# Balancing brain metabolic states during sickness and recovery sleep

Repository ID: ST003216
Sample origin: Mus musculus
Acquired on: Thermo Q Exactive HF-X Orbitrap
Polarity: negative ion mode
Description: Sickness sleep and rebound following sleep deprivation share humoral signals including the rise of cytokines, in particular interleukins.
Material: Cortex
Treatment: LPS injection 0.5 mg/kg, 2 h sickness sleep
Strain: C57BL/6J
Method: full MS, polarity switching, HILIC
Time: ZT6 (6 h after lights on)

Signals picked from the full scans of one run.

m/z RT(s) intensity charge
143.1073 400 3.2e6 -
147.0295 400 1.3e6 -
123.0213 400 5.9e5 -
94.9899 400 3.5e5 -
226.0119 401 3.9e5 -
258.0743 402 5.8e5 -
187.0971 405 1.2e6 -
166.9932 405 1.1e6 -
111.0084 405 9.3e5 -
91.0218 407 4.5e6 -
121.0291 407 4.0e6 -
196.0643 407 2.3e6 -
165.0188 407 2.2e6 1
85.0293 407 9.4e5 -
92.9277 407 6.9e5 -
93.0449 407 3.1e5 -
84.0089 409 1.4e6 -
197.8074 409 6.6e5 -
195.8103 409 4.6e5 -
199.8045 409 3.0e5 -
111.0084 410 9.9e5 -
96.9769 410 8.0e5 -
239.0588 410 3.0e5 -
142.9981 411 9.2e5 -
242.0777 412 3.0e6 1
243.0616 412 2.0e6 -
87.0085 412 1.3e6 -
316.9800 412 5.1e5 -
278.0542 413 2.1e6 1
239.0030 413 1.0e6 -
76.9698 413 8.4e5 -
334.9907 413 4.8e5 -
132.8674 413 4.5e5 -
212.0229 414 5.9e5 -
94.9248 416 8.2e5 -
181.0284 417 2.2e6 1
89.0242 417 1.9e6 -
189.0400 417 6.7e5 -
96.9712 417 4.3e5 -
132.9539 417 3.8e5 -
